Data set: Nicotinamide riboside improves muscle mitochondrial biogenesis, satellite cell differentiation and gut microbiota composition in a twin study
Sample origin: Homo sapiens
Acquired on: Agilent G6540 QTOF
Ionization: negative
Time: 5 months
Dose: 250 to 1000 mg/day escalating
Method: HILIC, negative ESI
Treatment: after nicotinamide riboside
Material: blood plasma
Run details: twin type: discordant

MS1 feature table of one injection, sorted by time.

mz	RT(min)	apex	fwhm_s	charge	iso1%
812.998	4.22	8.2e2	10	-	-
847.003	4.22	7.8e2	18	-	-
334.991	4.23	1.1e3	23	-	-
302.992	4.23	9.5e2	6	-	-
320.993	4.23	8.8e2	10	-	-
679.003	4.23	8.5e2	7	-	-
346.993	4.23	8.4e2	5	-	-
781.000	4.23	8.3e2	22	-	-
564.994	4.24	1.1e3	5	-	-
418.996	4.24	9.8e2	13	-	-
570.997	4.24	9.6e2	11	-	-
579.000	4.24	9.0e2	31	-	-
392.994	4.24	8.8e2	8	-	-
298.996	4.24	8.4e2	6	-	-
468.993	4.25	1.1e3	6	-	-
268.988	4.26	1.2e3	31	-	-
707.004	4.26	9.0e2	23	-	-
580.992	4.26	8.1e2	6	-	-
386.993	4.27	9.7e2	17	-	-
690.999	4.27	8.9e2	23	-	-
599.005	4.27	8.6e2	6	-	-
292.990	4.27	8.4e2	9	-	-
733.006	4.27	7.8e2	24	-	-
304.987	4.28	9.9e2	7	-	-
701.003	4.28	9.2e2	23	-	-
765.004	4.28	7.9e2	24	-	-
488.996	4.29	1.0e3	29	-	-
717.002	4.29	9.7e2	15	-	-
763.004	4.29	9.4e2	33	-	-
475.000	4.29	9.1e2	6	-	-
592.998	4.29	8.1e2	16	-	-
704.998	4.30	1.0e3	28	-	-
652.999	4.30	8.8e2	34	-	-
458.989	4.30	8.4e2	10	-	-
330.994	4.30	8.2e2	13	-	-
466.998	4.31	1.1e3	25	-	-
356.997	4.31	1.1e3	21	-	-
721.004	4.31	9.4e2	13	-	-
518.994	4.31	9.4e2	15	-	-
626.998	4.31	8.1e2	22	-	-
761.009	4.32	8.8e2	5	-	-
783.005	4.32	8.3e2	10	-	-
857.010	4.32	8.1e2	18	-	-
497.001	4.33	8.4e2	9	-	-
723.002	4.33	8.3e2	34	-	-
382.995	4.35	1.1e3	12	-	-
338.999	4.35	9.5e2	6	-	-
250.994	4.35	9.5e2	17	-	-
573.000	4.35	9.3e2	15	-	-
424.992	4.35	8.7e2	17	-	-
670.999	4.35	8.5e2	9	-	-
678.994	4.35	8.1e2	5	-	-
648.998	4.36	1.1e3	20	-	-
598.997	4.36	1.1e3	42	-	-
677.005	4.36	9.5e2	27	-	-
484.998	4.36	9.3e2	15	-	-
446.995	4.36	9.3e2	6	-	-
312.990	4.36	9.0e2	4	-	-
859.006	4.36	8.8e2	6	-	-
458.993	4.37	1.2e3	62	-	-
584.999	4.37	1.2e3	14	-	-
412.991	4.37	1.1e3	13	-	-
398.995	4.37	8.1e2	6	-	-
577.001	4.38	8.5e2	14	-	-
429.000	4.38	8.2e2	9	-	-
856.990	4.38	8.0e2	4	-	-
639.001	4.38	8.0e2	10	-	-
379.002	4.39	1.1e3	9	-	-
631.005	4.39	9.1e2	4	-	-
588.995	4.39	8.5e2	22	-	-
384.988	4.39	8.5e2	5	-	-
380.992	4.40	1.1e3	23	-	-
534.998	4.40	1.0e3	24	-	-
594.985	4.40	9.8e2	4	-	-
751.008	4.40	9.8e2	19	-	-
480.992	4.40	8.9e2	6	-	-
292.988	4.41	1.2e3	15	-	-
508.993	4.41	1.1e3	20	-	-
619.003	4.41	9.9e2	13	-	-
342.987	4.41	9.9e2	6	-	-
284.999	4.41	9.8e2	23	-	-
376.988	4.41	9.6e2	4	-	-
735.007	4.41	9.5e2	13	-	-
540.992	4.41	8.9e2	10	-	-
468.987	4.41	8.3e2	4	-	-
839.008	4.41	8.2e2	14	-	-
523.000	4.42	1.0e3	11	-	-
230.988	4.42	1.0e3	19	-	-
537.001	4.42	1.0e3	21	-	-
354.996	4.42	9.9e2	6	-	-
586.996	4.42	9.1e2	15	-	-
454.996	4.42	9.0e2	19	-	-
555.002	4.42	8.8e2	12	-	-
550.992	4.42	8.4e2	9	-	-
290.989	4.42	8.3e2	10	-	-
170.944	4.42	7.9e2	4	-	-
438.993	4.42	7.7e2	5	-	-
406.993	4.43	1.2e3	11	-	-
418.993	4.43	1.1e3	17	-	-
640.997	4.43	9.9e2	2	-	-
